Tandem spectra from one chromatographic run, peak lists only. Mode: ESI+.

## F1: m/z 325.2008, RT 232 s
major [25-100%]: [81.0704, 83.0497, 93.0704, 95.0859, 99.0444, 99.0808, 107.0859, 109.0651, 123.0806, 125.0978, 135.0804, 137.0596, 137.0961, 149.0962, 151.1116, 153.0910, 289.1795, 325.2046]

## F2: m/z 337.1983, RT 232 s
minor [0-25%]: [81.0704, 93.0703, 95.0496, 95.0860, 99.0444, 107.0859, 109.0651, 109.1015, 123.0805, 125.0963, 133.1013, 149.0961, 151.1117, 153.0911, 183.1016, 307.0960, 319.1942]
major [25-100%]: [337.1980]

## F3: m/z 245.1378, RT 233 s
minor [0-25%]: [81.0704, 93.0704, 95.0860, 135.0806, 153.0910, 171.1018, 185.1561, 226.1802, 227.1307]
major [25-100%]: [83.0861, 97.1017, 99.0445, 107.0858, 109.1015, 124.0871, 125.0962, 167.1429, 189.1120]

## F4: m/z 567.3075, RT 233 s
major [25-100%]: [81.0705, 89.0602, 95.0505, 99.0445, 107.0859, 109.0652, 123.0424, 123.0806, 125.0962, 135.0807, 137.0598, 140.0682, 165.0905, 167.0700, 184.0733, 251.1252, 309.1722, 351.1832]

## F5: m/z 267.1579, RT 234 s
minor [0-25%]: [81.0704, 85.0653, 93.0702, 95.0858, 97.0652, 99.0444, 107.0858, 109.0650, 119.0856, 121.1013, 123.0806, 125.0961, 183.1013, 191.1065, 209.1170, 231.1378, 249.1481]
major [25-100%]: [267.1563]

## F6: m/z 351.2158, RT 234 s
minor [0-25%]: [93.0703, 95.0495, 95.0859, 99.0445, 107.0858, 109.0651, 119.0856, 123.0806, 125.0962, 133.1012, 135.0803, 137.0960, 149.0960, 153.0910, 165.0907, 209.1165, 333.2107]
major [25-100%]: [351.2140]

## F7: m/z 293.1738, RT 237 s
minor [0-25%]: [81.0704, 93.0703, 99.0808, 105.0702, 109.0650, 109.1014, 119.0858, 121.1013, 127.1118, 133.1012, 147.1167, 149.0960, 275.2047]
major [25-100%]: [95.0860, 99.0444, 107.0858, 123.0805, 293.1769]

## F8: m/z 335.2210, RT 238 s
minor [0-25%]: [81.0705, 85.0654, 93.0713, 95.0859, 99.0444, 107.0858, 109.0651, 119.0857, 121.1014, 123.0806, 125.0978, 135.0804, 145.1012, 147.1167, 149.0959, 151.1115, 167.0701]
major [25-100%]: [335.2247]

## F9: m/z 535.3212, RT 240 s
minor [0-25%]: [81.0704, 95.0858, 99.0444, 107.0858, 109.0651, 109.1015, 125.0962, 133.1011, 137.0595, 251.1256, 309.1668, 335.1818, 379.2096, 419.2437, 477.2848, 517.3193, 519.3359]
major [25-100%]: [535.3281]

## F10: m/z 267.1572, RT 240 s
minor [0-25%]: [81.0705, 85.0653, 93.0703, 95.0859, 99.0808, 107.0857, 109.0286, 109.0651, 121.1013, 123.0805, 125.0961, 149.0980, 191.1065, 209.1172, 231.1378]
major [25-100%]: [99.0445, 249.1481, 267.1563]

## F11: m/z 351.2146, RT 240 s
minor [0-25%]: [81.0704, 85.0653, 93.0703, 95.0496, 95.0859, 99.0445, 107.0858, 109.0663, 109.1027, 111.0819, 119.0857, 123.0807, 125.0977, 133.1011, 153.0909, 183.1016, 333.2106]
major [25-100%]: [351.2141]

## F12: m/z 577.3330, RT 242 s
minor [0-25%]: [83.0860, 95.0860, 97.0652, 99.0444, 107.0859, 109.0653, 123.0807, 125.0962, 141.0927, 189.1146, 227.1272, 363.2204, 401.2177, 437.2520, 463.2675, 521.3075, 561.3419]
major [25-100%]: [577.3351]

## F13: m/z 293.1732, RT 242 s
major [25-100%]: [81.0705, 93.0713, 95.0859, 99.0444, 99.0808, 107.0870, 109.0650, 109.1015, 111.0807, 119.0856, 123.0806, 125.0961, 127.1118, 133.1012, 147.1168, 149.0981, 275.1684, 293.1776]

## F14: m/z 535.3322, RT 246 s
minor [0-25%]: [83.0862, 93.0703, 107.0859, 109.0653, 123.0806, 125.0961, 137.0595, 149.0962, 213.1111, 227.1268, 309.1664, 335.1824, 379.2097, 393.2281, 419.2435, 477.2829, 517.3198]
major [25-100%]: [535.3283]

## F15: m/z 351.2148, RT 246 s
minor [0-25%]: [81.0705, 93.0713, 95.0496, 95.0869, 99.0444, 99.0819, 107.0870, 109.0650, 109.1015, 111.0820, 121.1013, 123.0805, 125.0961, 133.1028, 149.0962, 167.1089, 333.2111]
major [25-100%]: [351.2138]

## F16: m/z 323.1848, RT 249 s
major [25-100%]: [81.0704, 93.0703, 95.0860, 99.0455, 99.0819, 107.0870, 109.0650, 109.1026, 123.0805, 125.0977, 135.0804, 151.1116, 153.0908, 154.1225, 289.1842, 305.1793, 307.1953, 323.1882]

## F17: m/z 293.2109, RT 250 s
major [25-100%]: [81.0704, 93.0703, 95.0495, 95.0859, 99.0455, 99.0808, 107.0858, 109.1014, 119.0857, 121.1013, 123.0806, 125.0961, 127.1118, 133.1012, 149.0961, 151.1116, 155.1087, 275.2048]

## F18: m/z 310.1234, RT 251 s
minor [0-25%]: [82.9898, 95.0860, 99.0808, 107.0858, 109.1014, 125.0962, 139.1117, 151.1116, 167.9593, 184.9668, 223.0186, 254.0609, 275.1997, 293.2103]
major [25-100%]: [100.0219, 116.0167, 118.0323, 166.9561]

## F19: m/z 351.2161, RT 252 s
minor [0-25%]: [81.0704, 93.0713, 95.0860, 99.0455, 107.0858, 109.0663, 109.1014, 111.0808, 119.0857, 121.1027, 123.0805, 125.0961, 133.1011, 149.0959, 165.0908, 167.1089, 333.2059]
major [25-100%]: [351.2139]

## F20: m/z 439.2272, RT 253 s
major [25-100%]: [81.0705, 93.0703, 95.0496, 95.0860, 97.0652, 99.0444, 107.0871, 109.0663, 109.1027, 111.0808, 119.0873, 121.1014, 123.0806, 125.0978, 149.0961, 163.1115, 213.1153, 227.1277]

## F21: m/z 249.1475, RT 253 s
minor [0-25%]: [81.0704, 95.0870, 99.0809, 107.0858, 109.0650, 119.0857, 121.1013, 123.0805, 125.0967, 131.0857, 135.0804, 145.1011, 153.0909, 159.0804, 233.1535]
major [25-100%]: [93.0703, 121.0650, 249.1502]

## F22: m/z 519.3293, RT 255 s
major [25-100%]: [81.0705, 93.0704, 95.0496, 95.0859, 99.0444, 107.0858, 109.0650, 121.1015, 123.0806, 125.0961, 133.1012, 135.0804, 149.0980, 184.0732, 189.1144, 363.2203, 461.2921, 501.3249]

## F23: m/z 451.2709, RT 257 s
minor [0-25%]: [81.0704, 93.0703, 95.0496, 95.0860, 99.0445, 107.0859, 109.0650, 109.1016, 111.0809, 119.0858, 121.1014, 123.0806, 125.0962, 135.0803, 163.1119, 227.1269, 433.2587]
major [25-100%]: [451.2685]

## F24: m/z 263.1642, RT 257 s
minor [0-25%]: [81.0704, 107.0495, 107.0858, 119.0857, 121.1013, 135.0821, 175.0754]
major [25-100%]: [95.0496, 99.0444, 100.0761, 109.0650, 123.0442, 133.0648, 151.0752, 163.1116, 193.0857, 205.1220, 263.1674]

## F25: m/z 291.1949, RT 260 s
major [25-100%]: [81.0704, 93.0703, 95.0869, 99.0444, 99.0807, 107.0858, 109.0663, 111.0819, 119.0871, 121.1013, 123.0806, 133.1011, 135.0821, 149.0959, 151.1116, 163.1116, 273.1894, 275.2048]

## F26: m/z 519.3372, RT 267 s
minor [0-25%]: [81.0704, 83.0496, 93.0702, 95.0859, 99.0443, 107.0857, 109.0649, 109.1014, 119.0858, 123.0804, 125.0961, 135.0802, 149.0960, 184.0729, 403.2070, 461.2932, 501.3255]
major [25-100%]: [519.3356]

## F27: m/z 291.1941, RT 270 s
major [25-100%]: [81.0704, 93.0703, 95.0495, 95.0859, 107.0858, 109.0650, 119.0857, 121.1013, 123.0806, 125.0977, 133.1011, 135.0804, 145.1029, 149.0960, 151.1118, 163.1116, 273.1842, 275.2047]

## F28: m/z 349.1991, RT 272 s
minor [0-25%]: [81.0704, 93.0703, 95.0505, 95.0859, 99.0444, 99.0808, 107.0870, 109.0650, 109.1015, 119.0856, 121.1013, 123.0804, 125.0977, 133.1012, 137.0598, 149.0961, 333.2108]
major [25-100%]: [349.1981]

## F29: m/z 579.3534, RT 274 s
minor [0-25%]: [81.0704, 83.0497, 93.0703, 95.0495, 95.0860, 97.1017, 99.0443, 107.0858, 109.0651, 109.1015, 123.0420, 123.0805, 125.0963, 363.2150, 437.2509, 463.2670, 521.3086]
major [25-100%]: [579.3522]

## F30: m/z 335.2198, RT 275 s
major [25-100%]: [81.0705, 85.0654, 93.0703, 95.0860, 99.0809, 107.0859, 109.0651, 109.1016, 111.0820, 119.0871, 121.1013, 123.0821, 125.0961, 133.1012, 149.0962, 151.1137, 209.1197, 317.2159]

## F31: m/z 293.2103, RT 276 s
major [25-100%]: [79.0548, 81.0704, 93.0703, 95.0496, 95.0859, 105.0702, 107.0507, 107.0858, 109.1015, 119.0857, 121.1013, 125.0962, 133.1012, 137.0961, 147.1167, 149.0960, 151.1117, 275.2002]

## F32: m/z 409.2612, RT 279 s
minor [0-25%]: [81.0704, 93.0704, 95.0860, 97.0652, 99.0456, 107.0859, 109.0664, 109.1016, 119.0857, 121.1015, 123.0440, 123.0805, 125.0978, 149.0961, 205.1223, 223.1322, 257.0443]
major [25-100%]: [409.2579]

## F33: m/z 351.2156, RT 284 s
minor [0-25%]: [81.0704, 93.0713, 95.0870, 97.0651, 99.0445, 107.0858, 109.0650, 109.1016, 111.0807, 119.0871, 121.1027, 123.0821, 125.0961, 133.1012, 145.1030, 151.1116, 333.2120]
major [25-100%]: [351.2139]

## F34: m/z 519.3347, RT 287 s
minor [0-25%]: [81.0705, 93.0703, 95.0495, 95.0859, 97.1015, 107.0858, 109.0651, 109.1014, 111.0806, 119.0854, 121.1012, 123.0805, 125.0962, 133.1013, 145.1013, 149.0596, 149.0961]
major [25-100%]: [519.3342]

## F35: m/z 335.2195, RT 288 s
minor [0-25%]: [81.0705, 85.0652, 93.0704, 95.0859, 99.0809, 107.0858, 109.0650, 109.1027, 111.0806, 119.0871, 121.1013, 123.0805, 125.0961, 133.1013, 149.0959, 151.1116, 317.2156]
major [25-100%]: [335.2186]

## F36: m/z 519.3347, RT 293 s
minor [0-25%]: [81.0704, 93.0703, 95.0494, 95.0860, 97.0652, 107.0858, 109.0651, 109.1015, 119.0857, 121.1012, 123.0806, 125.0962, 137.0596, 147.1167, 149.0959, 177.0544, 184.0732]
major [25-100%]: [519.3323]

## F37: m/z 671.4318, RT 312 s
major [25-100%]: [81.0704, 83.0861, 89.0602, 93.0703, 95.0859, 97.1016, 107.0858, 109.1014, 119.0857, 121.1012, 123.0806, 125.0962, 133.0859, 133.1011, 149.0959, 189.1134, 227.1264, 485.3289]

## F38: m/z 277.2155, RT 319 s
major [25-100%]: [79.0548, 81.0340, 81.0704, 91.0546, 93.0703, 95.0495, 95.0859, 105.0702, 107.0858, 109.1014, 119.0856, 121.1013, 133.1011, 135.1168, 149.1324, 151.1116, 161.1323, 179.1428]

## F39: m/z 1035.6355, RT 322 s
minor [0-25%]: [81.0712, 89.0611, 93.0713, 95.0506, 95.0861, 107.0872, 109.0663, 109.1026, 119.0870, 123.0819, 125.0977, 133.1029, 184.0759, 227.1310, 341.2725, 365.1434, 695.4138]
major [25-100%]: [1035.6425]

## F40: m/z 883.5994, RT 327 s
minor [0-25%]: [81.0705, 89.0603, 93.0704, 95.0496, 95.0860, 97.1016, 107.0860, 109.1014, 111.0808, 119.0858, 121.1027, 125.0963, 133.1030, 137.0979, 151.1138, 189.1123, 227.1310]
major [25-100%]: [883.5961]

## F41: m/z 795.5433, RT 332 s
minor [0-25%]: [109.1025, 184.0760]
major [25-100%]: [795.5428]

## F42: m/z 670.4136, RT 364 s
minor [0-25%]: [89.0601, 547.4077, 589.4279, 590.4314, 591.4349]
major [25-100%]: [545.4020, 546.4053]

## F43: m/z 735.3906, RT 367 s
minor [0-25%]: [85.0774, 87.0930, 89.0611, 112.0883, 133.0859, 177.1146, 208.8924, 242.8800, 501.3748, 502.3907, 545.4017, 567.4563, 611.4846, 612.5038, 615.4446, 616.4462, 656.5297]
major [25-100%]: [735.3920]

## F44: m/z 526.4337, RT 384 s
minor [0-25%]: [81.0713, 85.0775, 85.1018, 87.0452, 100.0768, 110.0731, 117.0924, 134.0910, 177.1151, 221.1405, 283.1783, 315.2950, 327.2086, 492.5421, 509.4140, 510.4157]
major [25-100%]: [89.0612, 133.0878]

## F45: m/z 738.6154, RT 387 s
minor [0-25%]: [85.0774, 87.0454, 89.0611, 95.0870, 110.0727, 111.0927, 112.0884, 117.0923, 133.0880, 146.1277, 177.1134, 235.9884, 266.1742, 294.2447, 385.7150, 447.3541, 553.4432]
major [25-100%]: [145.1242]

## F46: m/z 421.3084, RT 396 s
minor [0-25%]: [85.1022, 89.0611, 109.1021, 133.0873, 145.0170, 162.9803, 171.1200, 180.9920, 237.0543, 309.1840, 335.1707, 357.2148, 358.2155, 365.2471, 366.2494, 375.2235, 377.3348]
major [25-100%]: [421.3092]

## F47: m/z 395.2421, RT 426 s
minor [0-25%]: [85.1024, 89.0608, 98.9852, 195.1605, 198.8408, 229.1604, 294.8594, 303.2323, 329.8397, 331.1844, 350.2416]
major [25-100%]: [349.2342, 395.2404]

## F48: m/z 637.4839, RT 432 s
minor [0-25%]: [177.1286, 191.1080, 219.1036, 237.1148, 245.1912, 275.1672, 293.1574, 295.1738, 321.1500, 377.2143, 395.2242, 433.2785, 564.4169]
major [25-100%]: [233.1899, 349.2213, 563.4198, 619.4714, 620.4730]

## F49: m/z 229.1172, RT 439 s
minor [0-25%]: [106.0404, 110.0716, 122.0715, 130.9665, 146.0716, 147.0806, 148.0885, 149.0840, 161.0823, 163.0975, 165.0085, 188.0936, 189.1132, 190.1092, 211.1289]
major [25-100%]: [147.0682, 187.0976, 188.1082]

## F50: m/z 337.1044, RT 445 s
minor [0-25%]: [81.0711, 83.0866, 95.0867, 97.1021, 107.0866, 109.1027, 111.0819, 151.0991, 157.0211, 161.0844, 184.0714, 303.3081, 321.3193]
major [25-100%]: [337.1039]

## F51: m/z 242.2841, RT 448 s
minor [0-25%]: [90.9784, 120.0574, 135.0686, 136.0889, 142.1611, 162.0902, 175.1004, 186.2246, 200.0963, 201.1167, 203.1157, 221.1252]
major [25-100%]: [107.9685, 161.0846, 179.0955, 202.1122, 220.1231, 226.1842]

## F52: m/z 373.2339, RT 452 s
minor [0-25%]: [173.0845, 182.0263, 299.2000, 308.1490, 327.1927, 329.2460, 373.2391]
major [25-100%]: [90.9771, 327.2266, 328.2302]

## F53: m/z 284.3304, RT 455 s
minor [0-25%]: [80.9484, 83.0618, 90.9779, 95.0868, 107.9681, 110.0723, 112.0882, 136.0878, 137.0839, 161.0842, 162.0794, 175.1000, 190.1110, 202.1119, 233.9035, 243.1383, 261.0428]
major [25-100%]: [284.3306]

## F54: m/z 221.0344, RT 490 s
minor [0-25%]: [91.0555, 111.9695, 119.0494, 135.0451, 153.9814, 154.0287, 156.0281, 157.9758, 163.0386, 175.9638, 178.1222, 198.9803, 199.0243, 199.9991, 221.0354]
major [25-100%]: [90.9772, 198.0184, 200.0164]

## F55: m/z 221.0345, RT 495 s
minor [0-25%]: [91.0554, 119.0492, 135.0450, 139.9649, 153.9817, 154.0306, 157.9753, 163.0405, 174.9862, 178.1227, 180.0098, 198.9798, 199.0240, 199.9997, 221.0376]
major [25-100%]: [90.9772, 198.0184, 200.0196]

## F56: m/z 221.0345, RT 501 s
minor [0-25%]: [91.0554, 111.9695, 119.0496, 135.0450, 151.0770, 153.9820, 154.0286, 157.9750, 158.9743, 163.0400, 174.9865, 178.1228, 198.9798, 199.0245, 221.0365]
major [25-100%]: [90.9771, 198.0182, 200.0194]

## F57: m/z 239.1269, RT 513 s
minor [0-25%]: [81.0709, 90.9773, 95.0867, 99.0451, 109.1023, 123.0813, 133.0869, 193.9492, 211.9143, 216.8931, 234.9034, 239.1286]
major [25-100%]: [89.0609, 105.0337, 163.0753, 194.9434, 195.1255, 217.9592]

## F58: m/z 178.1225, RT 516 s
minor [0-25%]: [88.0229, 91.0557, 113.9653, 120.0540, 121.0665, 131.9760, 132.9603, 132.9715, 141.9602, 147.0459, 150.9819, 155.9770, 159.9703, 161.0597, 172.9528, 174.9874]
major [25-100%]: [119.0508, 178.1252]

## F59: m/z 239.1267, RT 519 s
minor [0-25%]: [84.9605, 90.9780, 95.0501, 95.0866, 99.0453, 153.0925, 155.9761, 164.0806, 200.0690, 216.8931]
major [25-100%]: [89.0611, 105.0338, 133.0875, 163.0751, 194.9435, 195.1253, 217.9597, 239.1259]

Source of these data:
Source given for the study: drinking fountain
Acquired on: Q Exactive
Preparation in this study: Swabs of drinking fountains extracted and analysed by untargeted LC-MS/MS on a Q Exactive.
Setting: public drinking fountain
Material: drinking fountain swab
Dataset: Wide MS Course Human Habitat Group 5
Keywords: Metabolomics, Meta-metabolimcs
